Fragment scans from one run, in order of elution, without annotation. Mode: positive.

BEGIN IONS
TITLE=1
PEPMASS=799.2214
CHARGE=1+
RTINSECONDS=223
105.0336 80
249.0522 100
249.0757 7
267.0611 29
289.0684 36
307.0789 41
425.0831 76
489.1516 7
533.1406 53
534.1436 8
END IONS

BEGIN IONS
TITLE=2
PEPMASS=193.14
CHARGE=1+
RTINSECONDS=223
100.0759 8
119.0492 100
120.0524 17
193.1415 12
END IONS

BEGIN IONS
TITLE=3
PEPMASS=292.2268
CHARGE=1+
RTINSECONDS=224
246.2212 13
274.2160 100
275.2195 11
292.2264 19
END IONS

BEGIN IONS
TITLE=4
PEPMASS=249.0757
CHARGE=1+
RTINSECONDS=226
53.0393 8
69.0340 19
81.0339 87
97.0287 6
99.0443 6
105.0337 100
109.0286 39
123.0440 5
127.0390 5
249.0751 8
END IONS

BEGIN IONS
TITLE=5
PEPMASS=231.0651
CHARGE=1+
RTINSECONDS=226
81.0338 8
105.0337 100
109.0286 20
161.0594 18
175.0755 9
185.0592 18
203.0700 11
213.0541 11
226.9543 9
231.0651 29
END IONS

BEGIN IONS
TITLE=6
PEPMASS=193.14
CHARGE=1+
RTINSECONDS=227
100.0759 8
119.0492 100
120.0525 16
193.1417 12
END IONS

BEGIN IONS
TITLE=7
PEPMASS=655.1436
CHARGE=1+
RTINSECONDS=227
64.0901 14
105.0337 100
163.0002 5
393.0939 24
END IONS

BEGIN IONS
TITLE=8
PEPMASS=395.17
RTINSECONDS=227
98.0967 100
99.0999 4
182.1539 15
311.1169 49
END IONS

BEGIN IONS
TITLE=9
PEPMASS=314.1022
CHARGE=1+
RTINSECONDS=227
284.0548 100
285.0581 9
299.0782 47
314.1017 47
END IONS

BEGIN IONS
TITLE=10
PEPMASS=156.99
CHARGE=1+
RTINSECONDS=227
53.9397 6
74.9380 29
78.9974 9
92.9483 10
97.0078 18
106.9921 51
115.9641 100
125.0024 67
126.9553 8
133.9745 20
END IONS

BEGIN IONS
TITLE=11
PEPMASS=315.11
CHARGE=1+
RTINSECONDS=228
284.0547 100
285.0582 33
299.0782 42
300.0815 16
END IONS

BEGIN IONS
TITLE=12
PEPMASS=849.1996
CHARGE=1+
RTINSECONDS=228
103.0546 5
105.0336 26
131.0490 100
132.0524 5
143.0102 8
211.0208 4
331.0418 5
419.1101 11
END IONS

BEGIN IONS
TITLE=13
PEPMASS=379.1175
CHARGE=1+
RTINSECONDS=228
103.0544 15
105.0336 38
131.0490 100
132.0524 5
END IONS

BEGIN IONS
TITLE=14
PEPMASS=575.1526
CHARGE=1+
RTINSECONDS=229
105.0336 100
145.0259 7
204.0390 13
393.0938 37
394.0963 5
END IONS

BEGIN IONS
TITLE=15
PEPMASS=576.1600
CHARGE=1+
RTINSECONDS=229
105.0336 100
106.0369 11
145.0259 6
204.0387 9
393.0939 29
394.0970 13
END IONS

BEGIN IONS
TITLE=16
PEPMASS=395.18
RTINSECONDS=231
98.0967 100
121.0283 6
182.1536 15
311.1168 57
312.1190 5
END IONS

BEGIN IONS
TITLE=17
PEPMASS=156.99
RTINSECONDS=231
53.9397 6
74.9380 30
78.9974 8
92.9484 10
97.0078 19
106.9921 47
115.9641 100
125.0024 61
126.9553 7
133.9744 21
END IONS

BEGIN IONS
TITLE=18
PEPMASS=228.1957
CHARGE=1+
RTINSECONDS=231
55.0549 24
67.0548 39
69.0704 26
81.0703 42
83.0861 44
95.0858 100
97.1015 24
109.1013 62
133.1009 17
175.1478 22
END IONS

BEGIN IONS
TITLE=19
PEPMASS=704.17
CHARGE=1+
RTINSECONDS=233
105.0337 100
106.0370 9
109.0286 4
123.0440 7
211.0211 33
249.0748 5
271.0572 4
393.0943 27
394.0973 10
END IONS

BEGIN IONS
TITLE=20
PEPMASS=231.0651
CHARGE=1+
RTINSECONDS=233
67.0184 54
105.0337 100
109.0286 23
157.0650 13
161.0597 48
175.0752 34
185.0596 41
203.0703 34
213.0543 18
231.0648 55
END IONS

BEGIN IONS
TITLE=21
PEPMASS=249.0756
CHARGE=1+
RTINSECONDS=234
53.0392 5
69.0340 14
81.0339 39
97.0288 9
105.0337 100
109.0286 11
123.0441 4
127.0392 6
249.0755 6
END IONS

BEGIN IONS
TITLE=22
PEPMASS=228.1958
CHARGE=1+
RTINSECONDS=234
55.0549 21
67.0548 36
69.0704 21
81.0703 44
83.0860 37
95.0858 100
97.1014 21
109.1013 59
133.1011 15
175.1483 17
END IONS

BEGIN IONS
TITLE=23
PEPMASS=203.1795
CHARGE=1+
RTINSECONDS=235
81.0703 23
95.0858 61
105.0701 31
107.0857 35
109.1013 43
119.0856 59
133.1011 34
147.1166 58
161.1321 25
203.1792 100
END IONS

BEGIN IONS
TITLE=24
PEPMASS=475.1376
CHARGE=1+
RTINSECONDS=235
105.0337 100
106.0372 5
161.0593 8
175.0747 9
185.0595 10
203.0701 8
213.0541 7
231.0650 4
END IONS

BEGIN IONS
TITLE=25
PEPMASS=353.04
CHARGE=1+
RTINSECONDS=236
105.0337 100
274.0471 6
289.0696 12
292.0126 9
302.0415 18
307.0361 8
309.0164 6
335.0314 9
338.0181 27
353.0415 10
END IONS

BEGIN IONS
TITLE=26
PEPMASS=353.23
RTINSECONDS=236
105.0337 100
274.0470 7
289.0700 13
292.0124 8
302.0417 17
307.0359 8
309.0159 6
335.0313 10
338.0182 26
353.2293 6
END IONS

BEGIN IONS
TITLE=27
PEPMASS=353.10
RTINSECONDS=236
105.0337 100
274.0469 8
289.0698 12
292.0129 8
302.0418 17
307.0362 7
309.0163 6
317.0645 7
335.0313 10
338.0181 28
END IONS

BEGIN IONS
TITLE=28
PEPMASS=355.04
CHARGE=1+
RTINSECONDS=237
105.0337 100
106.0369 51
274.0474 27
289.0700 41
294.0101 21
302.0413 43
309.0350 23
337.0279 34
340.0154 73
355.0390 28
END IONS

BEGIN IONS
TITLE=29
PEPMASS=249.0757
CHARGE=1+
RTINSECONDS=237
53.0391 6
69.0339 8
81.0339 25
97.0288 8
105.0337 100
109.0286 11
123.0439 7
203.9377 5
226.9538 5
END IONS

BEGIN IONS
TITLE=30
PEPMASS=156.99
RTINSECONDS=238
74.9380 30
78.9974 9
92.9484 9
97.0079 19
102.0915 7
106.9921 46
115.9641 100
125.0025 61
126.9553 7
133.9745 20
END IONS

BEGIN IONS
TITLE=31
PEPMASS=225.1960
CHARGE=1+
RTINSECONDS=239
57.0706 5
61.0403 10
83.0860 15
100.1124 83
101.1156 4
143.1178 19
153.0909 9
225.1960 100
END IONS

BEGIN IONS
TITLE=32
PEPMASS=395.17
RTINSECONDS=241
98.0966 100
182.1537 16
311.1168 47
312.1196 4
END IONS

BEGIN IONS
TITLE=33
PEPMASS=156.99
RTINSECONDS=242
53.9397 5
74.9380 28
78.9974 8
92.9484 10
97.0078 17
106.9921 41
115.9641 100
125.0024 53
126.9554 6
133.9744 19
END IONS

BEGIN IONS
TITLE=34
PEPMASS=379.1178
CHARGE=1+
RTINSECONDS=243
103.0544 15
105.0336 33
131.0490 100
132.0523 5
END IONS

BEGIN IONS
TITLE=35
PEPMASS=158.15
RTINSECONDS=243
55.9350 58
97.0078 32
106.9921 79
117.9595 28
125.0024 100
128.9506 72
135.9451 37
146.9610 24
153.9556 15
158.1536 19
END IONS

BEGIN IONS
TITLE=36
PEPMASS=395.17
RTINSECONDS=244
98.0966 100
182.1537 15
311.1164 50
312.1202 6
END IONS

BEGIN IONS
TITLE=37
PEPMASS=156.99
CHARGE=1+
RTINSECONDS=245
53.9397 5
74.9380 30
78.9974 7
92.9483 11
97.0078 18
106.9921 40
115.9641 100
125.0024 56
126.9552 6
133.9745 21
END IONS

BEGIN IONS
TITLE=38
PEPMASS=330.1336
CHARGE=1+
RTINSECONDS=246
300.0861 100
301.0896 8
315.1095 14
330.1332 11
END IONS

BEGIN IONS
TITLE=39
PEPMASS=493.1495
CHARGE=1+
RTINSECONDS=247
91.0545 100
105.0337 50
239.0708 4
244.0366 7
245.0443 6
257.0437 4
293.0795 10
335.0913 17
END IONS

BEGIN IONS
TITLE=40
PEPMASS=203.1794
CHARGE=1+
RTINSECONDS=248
81.0703 19
95.0858 53
105.0700 15
107.0857 29
109.1013 35
121.1012 19
133.1011 21
147.1166 40
161.1322 16
203.1792 100
END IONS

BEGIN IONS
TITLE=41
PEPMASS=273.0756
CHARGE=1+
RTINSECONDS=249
213.0542 2
228.0413 21
229.0458 2
243.0648 38
244.0687 4
255.0648 7
273.0753 100
END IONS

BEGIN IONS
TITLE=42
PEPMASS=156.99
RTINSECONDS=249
53.9398 4
74.9380 31
78.9975 7
92.9485 10
97.0079 16
106.9922 42
115.9642 100
125.0026 56
126.9555 5
133.9746 22
END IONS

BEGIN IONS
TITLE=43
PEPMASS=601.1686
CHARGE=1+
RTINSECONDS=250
105.0337 31
131.0491 100
145.0263 6
204.0388 10
419.1090 39
END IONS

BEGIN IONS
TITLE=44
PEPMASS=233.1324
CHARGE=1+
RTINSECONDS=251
91.0546 100
92.0578 5
105.0701 6
117.0700 8
129.0698 65
130.0731 4
155.0853 17
205.1011 7
233.1322 17
END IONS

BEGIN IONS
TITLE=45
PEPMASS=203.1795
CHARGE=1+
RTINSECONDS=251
81.0703 16
95.0858 51
105.0702 17
107.0857 27
109.1013 31
119.0855 17
121.1012 16
133.1012 20
147.1166 40
203.1792 100
END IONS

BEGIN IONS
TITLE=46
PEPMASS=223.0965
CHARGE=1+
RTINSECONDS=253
62.0191 23
132.9588 8
137.9643 12
149.0232 100
150.0264 10
155.9745 54
156.9826 21
159.9461 9
177.9565 41
200.9720 14
END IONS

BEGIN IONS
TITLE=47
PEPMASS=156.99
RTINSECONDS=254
53.9398 4
74.9381 31
78.9975 8
92.9485 10
97.0079 16
106.9922 39
115.9642 100
125.0026 52
126.9555 5
133.9746 20
END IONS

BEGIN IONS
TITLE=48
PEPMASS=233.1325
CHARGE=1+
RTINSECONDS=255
63.9915 18
91.0546 100
92.0582 5
105.0697 8
129.0699 66
130.0732 5
155.0853 17
205.1017 5
233.1332 15
END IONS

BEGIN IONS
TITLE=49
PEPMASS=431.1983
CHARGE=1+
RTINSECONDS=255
63.9288 6
195.0916 9
220.0867 100
221.0898 8
237.1132 21
313.1443 51
314.1471 9
431.1977 86
END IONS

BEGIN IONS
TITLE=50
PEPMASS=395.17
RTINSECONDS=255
98.0967 100
182.1538 16
311.1170 48
312.1196 5
END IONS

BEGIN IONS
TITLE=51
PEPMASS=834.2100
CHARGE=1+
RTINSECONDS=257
103.0545 6
105.0337 26
131.0491 100
132.0525 12
419.1099 7
END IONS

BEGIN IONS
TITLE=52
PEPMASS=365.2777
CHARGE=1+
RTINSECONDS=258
126.0525 87
240.2320 84
262.2144 39
307.2716 100
308.2747 11
365.2774 6
END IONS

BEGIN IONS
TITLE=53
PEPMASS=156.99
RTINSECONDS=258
74.9380 29
78.9974 6
92.9484 10
97.0079 15
106.9921 35
115.9642 100
125.0025 48
126.9555 5
133.9745 21
END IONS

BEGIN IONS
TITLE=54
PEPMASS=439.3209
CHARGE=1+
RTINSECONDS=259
81.0704 59
95.0859 100
107.0857 60
109.1015 56
121.1011 74
135.1168 71
137.1324 40
147.1168 54
161.1326 42
203.1790 41
END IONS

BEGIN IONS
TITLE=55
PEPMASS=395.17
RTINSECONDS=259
98.0966 100
182.1538 18
311.1166 55
312.1209 5
END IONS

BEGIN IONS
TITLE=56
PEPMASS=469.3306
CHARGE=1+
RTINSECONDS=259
95.0860 6
107.0859 12
109.1011 6
119.0859 9
121.1010 12
135.1167 6
147.1170 5
187.1488 5
189.1637 5
469.3284 100
END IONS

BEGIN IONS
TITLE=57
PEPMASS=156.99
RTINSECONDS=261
74.9380 30
78.9974 7
92.9484 10
97.0079 16
106.9921 41
115.9641 100
125.0025 53
126.9554 5
133.9745 21
END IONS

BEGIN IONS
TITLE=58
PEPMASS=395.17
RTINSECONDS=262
64.0800 11
98.0967 100
182.1534 17
311.1168 47
END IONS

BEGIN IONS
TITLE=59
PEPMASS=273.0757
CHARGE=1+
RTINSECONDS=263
63.8980 23
137.0231 3
181.0495 3
205.0491 60
206.0532 3
227.0698 8
255.0637 3
273.0753 100
END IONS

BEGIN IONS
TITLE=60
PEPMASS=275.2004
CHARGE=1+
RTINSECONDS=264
107.0855 34
119.0859 38
121.1014 38
131.0857 37
133.1011 38
135.0803 38
157.1012 39
159.1166 57
173.1322 100
275.1996 33
END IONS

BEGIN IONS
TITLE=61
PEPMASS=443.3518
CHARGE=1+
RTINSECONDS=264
63.9344 33
63.9383 29
69.0703 19
81.0703 79
95.0858 99
107.0856 24
109.1013 40
121.1014 29
123.1168 45
137.1322 100
END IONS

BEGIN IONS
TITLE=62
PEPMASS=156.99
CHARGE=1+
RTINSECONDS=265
74.9380 31
78.9974 6
92.9484 10
97.0078 13
106.9921 35
115.9641 100
125.0025 47
126.9553 5
133.9744 20
END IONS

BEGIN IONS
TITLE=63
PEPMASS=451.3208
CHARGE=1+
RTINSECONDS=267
64.0357 57
119.0856 64
133.1010 88
145.1015 74
159.1169 66
173.1322 57
175.1479 77
187.1479 100
199.1478 68
201.1636 96
END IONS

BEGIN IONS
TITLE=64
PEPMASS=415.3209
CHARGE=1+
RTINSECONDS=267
81.0703 57
83.0860 12
95.0858 93
109.1013 33
121.1014 13
123.1169 36
137.1324 100
147.1170 12
149.1324 12
201.1637 13
END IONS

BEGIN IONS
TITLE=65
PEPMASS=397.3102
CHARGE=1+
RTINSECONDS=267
95.0858 31
105.0336 32
109.1013 23
121.1012 36
131.0490 81
133.1013 25
135.1166 25
147.1166 70
161.1322 100
191.1793 22
END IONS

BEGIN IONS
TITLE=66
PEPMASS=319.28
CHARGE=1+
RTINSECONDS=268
63.9032 7
170.1897 7
226.2163 5
300.2681 100
301.2714 46
319.2821 46
END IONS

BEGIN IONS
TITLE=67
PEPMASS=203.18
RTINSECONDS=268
81.0702 30
84.9601 43
95.0858 43
105.0700 57
109.1013 42
119.0857 51
133.1012 53
147.1168 87
161.1323 42
203.1792 100
END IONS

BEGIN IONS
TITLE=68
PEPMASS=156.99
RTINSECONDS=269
74.9380 33
78.9975 7
92.9484 10
97.0079 16
106.9921 36
115.9641 100
125.0025 47
126.9553 5
133.9745 21
END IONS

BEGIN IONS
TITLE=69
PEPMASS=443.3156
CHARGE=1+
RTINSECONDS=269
81.0703 60
95.0858 93
107.0857 11
109.1013 40
121.1014 12
123.1168 40
135.1169 13
137.1323 100
147.1167 13
217.1224 11
END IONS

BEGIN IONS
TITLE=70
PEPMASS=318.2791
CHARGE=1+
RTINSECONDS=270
64.0905 30
300.2681 100
301.2717 11
318.2790 99
END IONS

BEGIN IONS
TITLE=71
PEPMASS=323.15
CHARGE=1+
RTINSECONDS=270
63.9387 3
134.0599 4
292.0964 51
293.0996 17
304.1330 6
307.1198 14
308.1238 4
323.1467 100
END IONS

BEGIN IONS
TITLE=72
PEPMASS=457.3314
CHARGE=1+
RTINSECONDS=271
69.0706 15
81.0704 64
95.0859 100
107.0857 14
109.1014 49
121.1016 17
123.1170 45
133.1009 16
135.1165 17
137.1324 90
END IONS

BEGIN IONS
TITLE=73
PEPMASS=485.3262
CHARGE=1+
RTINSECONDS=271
95.0859 64
119.0857 26
173.1317 29
175.1483 25
187.1484 27
215.1435 41
233.1537 27
421.3093 100
439.3207 61
467.3162 51
END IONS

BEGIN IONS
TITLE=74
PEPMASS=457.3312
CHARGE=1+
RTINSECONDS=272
64.0138 16
69.0705 13
81.0703 76
95.0858 100
96.0890 11
109.1013 39
123.1168 42
137.1324 91
138.1357 14
213.1269 12
END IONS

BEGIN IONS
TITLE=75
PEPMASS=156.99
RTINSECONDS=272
74.9380 30
78.9975 6
92.9484 11
97.0079 12
106.9922 33
115.9642 100
125.0025 45
126.9555 4
133.9745 22
END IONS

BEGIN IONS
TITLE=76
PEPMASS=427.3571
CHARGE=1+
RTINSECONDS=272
95.0857 25
109.1013 19
121.1012 18
135.1168 27
175.1481 22
191.1793 17
205.1585 100
219.1739 26
409.3466 29
427.3574 53
END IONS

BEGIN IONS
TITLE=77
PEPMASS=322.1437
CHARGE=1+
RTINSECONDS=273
292.0965 19
293.1009 1
304.1352 1
307.1200 4
322.1436 100
END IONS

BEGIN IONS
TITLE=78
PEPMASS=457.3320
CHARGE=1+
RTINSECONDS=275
57.0705 12
69.0704 14
81.0704 71
95.0859 100
109.1015 42
121.1013 15
123.1170 42
135.1169 14
137.1324 99
147.1166 12
END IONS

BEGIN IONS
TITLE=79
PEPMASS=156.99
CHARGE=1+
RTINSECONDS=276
74.9381 29
78.9975 6
92.9485 10
97.0079 12
106.9922 31
115.9642 100
125.0026 44
126.9554 4
133.9746 21
END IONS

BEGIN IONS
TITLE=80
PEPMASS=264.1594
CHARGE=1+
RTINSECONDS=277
57.0705 16
63.9006 8
95.0494 18
111.0441 12
123.0441 100
124.0476 5
149.0233 23
166.0497 99
167.0531 5
264.1588 13
END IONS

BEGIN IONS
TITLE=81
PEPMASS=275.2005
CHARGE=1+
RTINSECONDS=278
107.0858 31
119.0857 37
121.1013 29
131.0853 29
133.1007 31
157.1013 35
159.1165 45
173.1321 100
199.1478 28
257.1891 27
END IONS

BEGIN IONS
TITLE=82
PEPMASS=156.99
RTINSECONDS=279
74.9380 32
78.9975 6
92.9484 10
97.0079 12
106.9922 28
115.9642 100
125.0025 38
133.9745 21
END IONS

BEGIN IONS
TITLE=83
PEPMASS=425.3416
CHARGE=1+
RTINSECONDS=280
81.0703 67
95.0859 100
107.0858 47
109.1013 67
121.1012 59
123.1168 55
133.1011 58
135.1168 44
161.1323 60
227.1788 45
END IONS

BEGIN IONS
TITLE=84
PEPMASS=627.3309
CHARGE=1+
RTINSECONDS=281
489.2507 17
499.2732 33
517.2821 45
527.2296 25
528.2387 30
543.2624 61
544.2667 18
545.2808 62
561.2715 100
562.2747 17
END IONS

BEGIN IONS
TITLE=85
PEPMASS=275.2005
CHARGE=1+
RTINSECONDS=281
107.0858 28
119.0854 32
121.1011 35
131.0855 41
133.1011 45
135.0805 25
145.1012 34
157.1014 27
159.1171 35
173.1324 100
END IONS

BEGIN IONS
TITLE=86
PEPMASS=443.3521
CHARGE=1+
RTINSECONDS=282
81.0704 69
95.0858 91
109.1014 54
121.1011 24
123.1168 62
135.1169 25
137.1324 100
199.1480 23
201.1641 34
245.1538 29
END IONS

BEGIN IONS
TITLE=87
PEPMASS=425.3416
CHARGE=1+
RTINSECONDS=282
81.0704 55
95.0858 100
107.0857 50
109.1014 73
121.1014 62
123.1170 49
133.1011 67
147.1169 47
161.1323 62
189.1637 66
END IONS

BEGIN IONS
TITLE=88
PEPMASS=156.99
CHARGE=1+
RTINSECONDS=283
74.9381 30
78.9975 5
92.9485 10
97.0079 12
106.9922 28
115.9642 100
125.0026 37
133.9746 21
END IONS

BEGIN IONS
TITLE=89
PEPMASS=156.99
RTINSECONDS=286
74.9381 30
78.9976 5
92.9486 10
97.0080 10
106.9923 27
115.9644 100
125.0027 34
133.9748 20
END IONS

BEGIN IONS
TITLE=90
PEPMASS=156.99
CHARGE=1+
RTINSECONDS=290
74.9381 31
78.9975 5
92.9484 10
97.0079 12
106.9922 27
115.9642 100
125.0026 36
133.9745 21
END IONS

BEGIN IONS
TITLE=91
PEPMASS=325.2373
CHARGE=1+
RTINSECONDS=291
67.0548 52
69.0705 81
81.0704 93
83.0860 87
95.0859 100
97.1015 60
109.1014 59
121.1013 65
135.1169 66
149.1326 43
END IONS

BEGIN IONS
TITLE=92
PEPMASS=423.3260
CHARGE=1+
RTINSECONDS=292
63.9379 82
85.0653 98
95.0860 88
107.0858 92
109.1012 87
121.1014 100
133.1013 83
147.1167 84
173.1327 72
203.1428 80
END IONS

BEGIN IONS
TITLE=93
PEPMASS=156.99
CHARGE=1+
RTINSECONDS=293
74.9380 29
78.9975 5
92.9484 12
97.0079 10
106.9922 25
115.9642 100
125.0025 34
133.9746 20
END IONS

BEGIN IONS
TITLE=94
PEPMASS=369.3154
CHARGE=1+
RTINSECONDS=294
81.0703 46
95.0858 46
107.0857 47
109.1013 37
119.0856 41
121.1012 46
135.1167 68
147.1167 100
161.1323 48
163.1478 46
END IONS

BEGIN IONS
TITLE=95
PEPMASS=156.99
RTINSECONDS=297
74.9380 31
78.9975 4
92.9484 10
97.0079 11
106.9922 26
115.9642 100
125.0025 34
133.9745 21
END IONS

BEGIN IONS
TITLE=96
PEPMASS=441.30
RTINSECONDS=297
81.0703 54
95.0858 100
107.0858 84
109.1013 72
121.1013 85
133.1011 52
135.1167 52
147.1167 70
161.1320 60
189.1639 65
END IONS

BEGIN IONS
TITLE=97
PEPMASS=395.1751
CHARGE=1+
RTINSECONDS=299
63.9432 8
63.9470 4
81.0702 4
95.0860 5
98.0967 100
121.1014 4
182.1540 15
197.2011 39
311.1169 51
377.3523 19
END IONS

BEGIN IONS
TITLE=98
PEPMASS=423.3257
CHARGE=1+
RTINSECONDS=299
81.0703 57
95.0858 100
107.0857 66
109.1015 68
119.0856 51
121.1010 77
133.1012 48
135.1168 47
147.1167 47
161.1321 48
END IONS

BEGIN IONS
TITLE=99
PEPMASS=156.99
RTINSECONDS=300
74.9380 29
92.9484 10
97.0078 9
106.9921 21
115.9642 100
125.0025 28
133.9745 21
END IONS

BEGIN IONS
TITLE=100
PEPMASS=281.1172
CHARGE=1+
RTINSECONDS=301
91.0546 11
93.0702 13
115.0544 13
117.0700 33
121.0649 100
129.0700 11
143.0491 24
145.0647 20
173.0595 67
235.1115 11
END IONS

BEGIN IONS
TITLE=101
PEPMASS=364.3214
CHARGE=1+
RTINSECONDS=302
88.0761 8
91.0546 100
102.0916 5
118.0866 5
242.2479 13
256.2633 52
257.2664 4
272.2582 34
364.3211 31
END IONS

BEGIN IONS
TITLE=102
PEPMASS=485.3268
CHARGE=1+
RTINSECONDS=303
95.0859 39
119.0854 43
123.1167 57
133.1009 33
173.1324 36
175.1487 67
203.1430 37
217.1583 42
221.1535 67
439.3209 100
END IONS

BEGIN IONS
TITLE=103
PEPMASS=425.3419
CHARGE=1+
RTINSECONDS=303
81.0704 64
95.0859 100
107.0857 88
109.1015 89
121.1015 88
133.1012 67
135.1169 75
161.1325 65
189.1639 66
425.3441 76
END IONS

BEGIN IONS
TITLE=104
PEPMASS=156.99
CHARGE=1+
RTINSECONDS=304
74.9380 31
92.9484 11
97.0079 10
106.9922 22
115.9642 100
125.0025 29
133.9746 20
END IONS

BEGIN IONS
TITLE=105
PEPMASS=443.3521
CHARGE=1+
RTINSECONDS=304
81.0703 44
95.0860 89
107.0856 45
109.1014 71
121.1013 44
135.1167 62
137.1327 46
175.1480 84
189.1637 100
191.1790 49
END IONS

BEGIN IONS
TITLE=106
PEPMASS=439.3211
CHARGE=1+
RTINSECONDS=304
64.0056 55
81.0704 52
95.0858 100
107.0857 50
109.1015 68
121.1011 69
135.1169 54
147.1166 43
161.1322 45
203.1428 45
END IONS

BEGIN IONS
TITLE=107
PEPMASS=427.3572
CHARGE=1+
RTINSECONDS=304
81.0703 48
95.0858 100
107.0858 48
109.1014 57
121.1012 61
135.1169 68
147.1167 58
149.1326 55
159.1168 65
191.1795 47
END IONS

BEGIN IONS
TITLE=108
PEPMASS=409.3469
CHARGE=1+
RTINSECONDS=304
81.0704 58
95.0859 100
107.0857 50
109.1013 63
121.1013 63
135.1169 57
145.1010 48
147.1166 54
149.1324 58
159.1167 59
END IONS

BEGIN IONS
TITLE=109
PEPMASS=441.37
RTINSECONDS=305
81.0703 63
95.0858 100
107.0858 38
109.1014 44
121.1013 41
123.1169 33
135.1168 44
137.1324 71
147.1168 32
149.1322 32
END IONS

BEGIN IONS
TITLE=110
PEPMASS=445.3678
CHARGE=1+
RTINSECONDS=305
81.0704 57
95.0859 100
107.0858 58
109.1014 63
121.1013 61
135.1167 68
161.1323 67
175.1480 62
189.1637 57
191.1793 69
END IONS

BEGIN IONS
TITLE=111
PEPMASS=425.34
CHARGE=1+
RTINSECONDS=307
81.0703 52
95.0859 100
107.0857 59
109.1014 62
121.1013 66
135.1169 54
147.1168 56
149.1324 44
161.1324 62
189.1638 45
END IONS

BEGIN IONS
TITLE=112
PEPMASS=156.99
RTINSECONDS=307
74.9381 30
92.9485 10
97.0080 8
106.9922 18
115.9643 100
125.0026 25
133.9747 19
END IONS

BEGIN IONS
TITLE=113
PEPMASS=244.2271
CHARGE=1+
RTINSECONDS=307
57.0706 15
62.0607 100
71.0861 10
85.1017 6
95.0859 8
109.1016 4
226.2166 5
227.2005 11
END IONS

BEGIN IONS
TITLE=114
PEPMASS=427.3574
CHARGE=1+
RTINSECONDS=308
81.0704 63
95.0859 100
107.0859 25
109.1015 49
121.1013 27
123.1168 38
135.1169 35
137.1324 77
149.1322 24
173.1322 22
END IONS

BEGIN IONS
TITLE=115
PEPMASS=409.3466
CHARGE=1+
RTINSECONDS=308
81.0704 62
95.0859 100
107.0857 52
109.1013 60
119.0856 40
121.1013 57
123.1168 40
135.1170 45
145.1012 40
149.1322 38
END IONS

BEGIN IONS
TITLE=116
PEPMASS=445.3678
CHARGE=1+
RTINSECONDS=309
63.8857 60
81.0704 74
95.0858 100
107.0857 60
109.1013 70
121.1014 63
135.1167 53
147.1167 48
175.1484 46
191.1794 48
END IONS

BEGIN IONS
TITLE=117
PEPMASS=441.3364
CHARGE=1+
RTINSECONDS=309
81.0703 62
95.0859 100
107.0858 18
109.1014 48
121.1013 22
123.1169 43
135.1167 21
137.1324 88
149.1324 16
215.1429 17
END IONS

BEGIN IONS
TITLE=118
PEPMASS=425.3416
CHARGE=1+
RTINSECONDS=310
95.0859 54
107.0857 40
109.1014 48
119.0858 31
121.1014 40
133.1013 39
135.1168 36
187.1481 40
205.1586 81
425.3415 100
END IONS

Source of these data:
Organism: Euphorbiaceae
Mass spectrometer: Q-Exactive Plus
Preparation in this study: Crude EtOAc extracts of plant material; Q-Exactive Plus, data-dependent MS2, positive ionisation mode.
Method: Q-Exactive Plus, ddMS2, positive mode
Extract: ethyl acetate
Setting: New Caledonia
Material: plant crude extract
Title: New Caledonian Euphorbiaceae part1
Keywords: euphorbiaceae, new-caledonia
